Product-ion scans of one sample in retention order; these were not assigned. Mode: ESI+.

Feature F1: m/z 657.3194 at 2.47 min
657.318 (999), 556.275 (238), 595.323 (150), 459.223 (91), 639.314 (47), 86.097 (40), 274.150 (26), 362.167 (24), 336.150 (24), 316.161 (23), 215.138 (22), 510.264 (21), 613.291 (10), 84.081 (10), 129.102 (9), 229.155 (9), 110.071 (9), 244.128 (9), 387.236 (8), 611.313 (8), 441.209 (8), 231.076 (8), 183.148 (7), 443.226 (7), 231.098 (7), 484.282 (7), 235.103 (7), 84.044 (6), 201.122 (6), 116.070 (6), 136.075 (5), 429.255 (5), 216.141 (5), 348.187 (5)

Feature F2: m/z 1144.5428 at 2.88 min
1144.542 (999), 369.188 (266), 484.211 (142), 159.051 (82), 359.207 (69), 501.247 (56), 1029.510 (55), 655.320 (53), 466.205 (48), 523.253 (44), 922.726 (42), 347.209 (41), 143.865 (33)

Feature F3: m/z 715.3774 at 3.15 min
715.379 (999), 534.307 (328), 454.239 (62), 256.104 (34), 86.097 (22), 176.067 (21), 517.244 (21), 211.147 (19), 562.302 (17), 102.094 (16), 206.229 (16), 250.863 (15)

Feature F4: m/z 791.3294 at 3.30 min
791.335 (999), 160.035 (289), 305.087 (116), 229.156 (98), 626.301 (97), 377.732 (77), 446.153 (74), 376.290 (69), 86.097 (68), 511.556 (66), 384.230 (64), 473.294 (56), 239.026 (53), 213.029 (53)

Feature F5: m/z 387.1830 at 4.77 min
105.070 (999), 331.131 (261), 175.016 (171)

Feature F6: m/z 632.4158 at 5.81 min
632.415 (999), 293.171 (140), 266.138 (138), 572.394 (114), 248.127 (54), 308.144 (37), 216.138 (35), 290.137 (34), 244.134 (32), 211.096 (32), 157.037 (31), 184.042 (29), 121.878 (29)

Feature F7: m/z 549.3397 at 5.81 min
549.340 (999), 225.076 (185), 183.065 (147), 489.319 (127), 207.065 (76), 437.215 (73), 377.193 (59), 179.071 (36), 161.060 (36), 165.054 (33), 281.138 (29), 137.060 (24), 433.255 (20), 133.065 (18), 197.081 (11), 325.088 (11), 376.186 (10), 93.070 (7), 437.160 (7), 189.056 (6), 85.028 (6), 447.347 (6), 258.996 (6), 121.065 (6), 208.810 (5), 91.054 (5)

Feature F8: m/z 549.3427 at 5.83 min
549.340 (999), 183.065 (342), 489.319 (172), 165.055 (114), 137.060 (103), 225.076 (94), 376.186 (91), 437.212 (85), 377.192 (63), 317.171 (40), 121.064 (21), 161.059 (18), 207.066 (14), 147.045 (13), 219.142 (12), 243.156 (12), 154.871 (12), 188.982 (11)

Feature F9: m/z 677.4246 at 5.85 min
677.424 (999), 617.403 (204), 505.278 (174), 565.301 (31), 393.153 (28), 279.086 (27), 387.139 (17), 233.081 (17), 319.080 (16), 207.103 (16), 648.085 (15)

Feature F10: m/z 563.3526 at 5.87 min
563.352 (999), 197.081 (302), 179.071 (144), 503.332 (117), 133.065 (92), 151.075 (79), 451.229 (72), 239.092 (66), 391.210 (56), 161.059 (40), 331.186 (29), 215.092 (23), 135.080 (22), 97.028 (15), 279.083 (13), 107.085 (13), 105.070 (13), 257.101 (9), 79.054 (8), 521.006 (8), 208.050 (7), 288.735 (6)

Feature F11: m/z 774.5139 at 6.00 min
774.513 (999), 714.493 (204), 288.158 (175), 334.165 (172), 260.164 (167), 306.171 (122), 270.149 (104), 316.154 (102), 242.154 (81), 602.371 (79), 430.221 (40), 352.175 (36), 654.471 (33), 662.386 (31), 490.239 (30), 658.429 (29), 542.343 (25), 404.386 (22), 514.348 (20), 642.583 (20), 148.910 (18), 210.013 (18), 106.881 (17)

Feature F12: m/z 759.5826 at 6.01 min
759.577 (999), 195.003 (289), 647.451 (229), 535.323 (74), 423.202 (41), 565.523 (17), 176.993 (14), 95.086 (13), 517.315 (11), 405.188 (11), 587.501 (9), 123.961 (8), 111.116 (8), 350.160 (8), 97.101 (8), 219.097 (8), 91.075 (7)

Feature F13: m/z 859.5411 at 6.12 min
859.539 (999), 617.309 (184), 645.349 (101), 701.248 (67), 130.115 (61)

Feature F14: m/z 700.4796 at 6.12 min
700.477 (999), 320.149 (194), 256.134 (122), 528.329 (118), 274.144 (92), 640.456 (87), 246.150 (80), 228.139 (74), 164.008 (66), 120.966 (60), 416.204 (60), 302.139 (58), 588.352 (41), 292.156 (41), 201.128 (37), 229.123 (31), 537.489 (26), 183.065 (15), 559.473 (15), 230.154 (14), 284.127 (13), 317.172 (12), 173.060 (12), 261.110 (12), 165.055 (12), 187.076 (11), 445.258 (9), 150.093 (9), 91.925 (8), 81.070 (8), 354.819 (8), 345.302 (7)

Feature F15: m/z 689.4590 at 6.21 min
689.460 (999), 309.133 (111), 235.133 (107), 263.129 (75), 577.334 (36), 281.140 (31), 556.652 (19)

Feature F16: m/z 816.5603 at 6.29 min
816.562 (999), 756.540 (130), 288.158 (103), 270.148 (96), 298.143 (72), 609.180 (69), 242.155 (62), 618.353 (60), 236.906 (59), 316.155 (58), 395.674 (58), 107.847 (57), 147.811 (54), 299.757 (54)

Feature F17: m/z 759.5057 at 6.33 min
195.003 (999), 565.518 (110), 95.086 (38), 546.326 (29), 521.810 (27), 176.992 (26), 543.654 (24), 321.721 (23), 108.007 (21)

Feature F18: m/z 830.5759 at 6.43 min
830.575 (999), 770.552 (201), 288.160 (199), 334.164 (176), 260.164 (157), 306.171 (145), 270.149 (134), 658.432 (104), 316.155 (99), 242.154 (82), 486.283 (79), 718.452 (46), 546.306 (36), 598.413 (35), 575.344 (29), 352.180 (27), 326.870 (24), 91.108 (19), 105.021 (19)

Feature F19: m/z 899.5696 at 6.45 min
899.571 (999), 645.344 (278), 657.346 (206), 97.029 (49), 410.408 (44), 127.039 (42), 380.200 (42), 86.876 (40), 172.220 (40), 80.889 (37)

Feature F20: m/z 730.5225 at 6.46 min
730.523 (999), 391.282 (492), 477.318 (205), 294.133 (143), 312.142 (37), 169.046 (30), 266.141 (29)

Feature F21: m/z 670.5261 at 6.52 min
253.071 (999), 181.050 (423), 309.133 (361), 235.060 (178), 209.082 (167), 163.075 (104), 207.066 (92), 181.087 (82), 271.083 (69), 327.146 (67), 153.056 (56), 191.071 (51), 652.087 (50), 613.688 (50), 463.414 (47), 85.942 (42), 102.089 (42)

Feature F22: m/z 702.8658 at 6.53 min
226.952 (999), 158.964 (527), 90.977 (428), 362.927 (163), 616.146 (50), 264.322 (46), 632.283 (44), 373.290 (40), 115.844 (40), 148.923 (37), 114.942 (37)

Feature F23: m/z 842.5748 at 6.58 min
842.576 (999), 254.154 (208), 346.166 (203), 300.159 (195), 282.148 (181), 318.170 (158), 272.165 (139), 782.554 (73), 610.409 (58), 527.325 (51), 328.154 (48), 227.142 (46), 498.280 (42), 364.177 (40), 156.186 (36), 273.149 (36), 235.128 (32), 96.977 (30), 87.964 (29)

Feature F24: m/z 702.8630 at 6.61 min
226.952 (999), 158.964 (589), 90.977 (394), 362.926 (205), 300.799 (33), 528.215 (31), 271.826 (31), 229.899 (28), 231.223 (27), 215.866 (27), 106.989 (25)

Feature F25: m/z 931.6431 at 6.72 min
931.647 (999), 323.112 (332), 259.096 (232), 305.102 (191), 287.090 (151), 277.106 (145), 871.631 (68), 231.102 (64), 213.092 (63), 640.730 (46), 159.939 (45), 759.502 (44), 895.388 (43), 282.991 (39), 780.918 (38), 173.059 (37), 248.258 (36)

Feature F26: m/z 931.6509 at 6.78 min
931.647 (999), 323.115 (380), 259.097 (314), 277.107 (222), 287.092 (222), 305.101 (112), 871.616 (102), 587.352 (87), 241.086 (76), 808.302 (68), 215.107 (65), 385.902 (62), 472.852 (61), 213.092 (60), 634.717 (58), 453.780 (54), 83.931 (53), 130.170 (51), 77.936 (48)

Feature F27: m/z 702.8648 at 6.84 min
226.952 (999), 158.964 (571), 90.977 (312), 362.927 (191), 396.366 (31), 529.950 (29), 637.376 (25), 294.938 (24), 98.937 (23)

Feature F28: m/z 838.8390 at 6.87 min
226.952 (999), 158.965 (487), 90.977 (251), 362.926 (227), 430.915 (186), 315.809 (38), 813.003 (32), 473.698 (30), 626.198 (30), 116.147 (25), 90.073 (24)

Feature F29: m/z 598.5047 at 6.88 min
181.050 (999), 199.061 (418), 109.065 (276), 137.059 (54)

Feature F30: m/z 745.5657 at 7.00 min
745.560 (999), 195.003 (363), 633.435 (165), 521.311 (81), 409.181 (48), 507.860 (18), 551.507 (18), 97.101 (17), 389.183 (16), 718.510 (16), 95.086 (15), 357.125 (15), 122.841 (14), 193.214 (14), 340.044 (14), 179.088 (13), 98.990 (11)

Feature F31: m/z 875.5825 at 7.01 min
875.587 (999), 259.096 (393), 305.102 (247), 287.091 (205), 323.112 (179), 213.091 (146), 231.102 (136), 277.107 (121), 241.086 (108), 815.566 (104), 215.107 (48), 703.439 (41), 203.107 (38), 261.112 (34), 661.336 (31), 243.103 (30), 233.117 (29), 281.266 (24)

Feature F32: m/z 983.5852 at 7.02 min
915.603 (999), 645.345 (161), 673.372 (150), 127.039 (50), 405.138 (49), 714.087 (45), 696.413 (44), 174.074 (43), 185.929 (43), 91.909 (34)

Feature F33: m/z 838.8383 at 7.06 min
226.951 (999), 158.964 (411), 362.927 (312), 430.914 (270), 90.977 (258), 294.938 (40), 219.944 (29), 154.990 (27), 114.856 (27)

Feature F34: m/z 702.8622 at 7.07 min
226.952 (999), 158.964 (510), 90.977 (296), 362.926 (145), 430.913 (31), 294.938 (30), 636.796 (28), 249.939 (26), 151.103 (26), 449.827 (24), 96.033 (23)

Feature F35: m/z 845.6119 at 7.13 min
845.612 (999), 279.086 (206), 297.097 (134), 207.102 (126), 235.097 (119), 785.591 (117), 189.091 (115), 673.462 (104), 217.087 (83), 205.087 (78), 251.092 (42), 233.082 (39), 561.336 (36), 161.096 (33), 261.076 (32), 317.174 (27), 187.076 (26), 223.955 (22), 413.223 (21), 681.976 (21), 223.245 (20), 296.865 (19), 136.016 (18)

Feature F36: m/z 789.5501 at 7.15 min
789.549 (999), 235.097 (200), 207.102 (154), 677.421 (112), 189.091 (102), 233.081 (90), 297.098 (81), 617.402 (52), 729.526 (49), 279.086 (46), 505.278 (46), 251.091 (38), 217.085 (33), 393.153 (33), 545.122 (30), 215.071 (27), 230.019 (25), 261.075 (23), 230.761 (21), 177.091 (21)

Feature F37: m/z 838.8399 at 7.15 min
226.952 (999), 158.964 (459), 362.926 (274), 90.977 (270), 430.914 (196), 294.940 (37), 324.320 (21), 498.754 (21)

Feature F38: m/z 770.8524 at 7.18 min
226.952 (999), 158.964 (456), 90.977 (335), 362.927 (261), 430.916 (126), 241.072 (82), 294.939 (42), 756.713 (23)

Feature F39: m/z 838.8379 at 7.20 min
226.952 (999), 158.964 (416), 90.977 (274), 362.926 (269), 430.915 (191), 294.939 (29), 673.291 (27), 772.807 (22), 644.861 (20)

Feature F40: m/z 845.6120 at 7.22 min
845.612 (999), 297.096 (236), 279.087 (207), 673.464 (129), 207.102 (96), 189.092 (90), 785.593 (77), 233.081 (56), 235.097 (51), 251.093 (50), 561.335 (46), 449.215 (37), 217.085 (37), 621.359 (35), 733.490 (31), 143.087 (30), 187.075 (29), 798.448 (28), 205.086 (25), 340.160 (23), 119.088 (23), 463.347 (23)

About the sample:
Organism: Bacillus subtilis
Instrument: Q Exactive
Preparation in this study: Extracts of B. subtilis analysed by LC-MS/MS on a Q Exactive; features processed with MZmine2 and Ion Identity Networking.
Sample: genotype: wild type
Study: IIN - Bacillus subtilis delta-SRF
Tags: Metabolomics, Surfactine, Bacillus subtilis, Ion Identity Networking
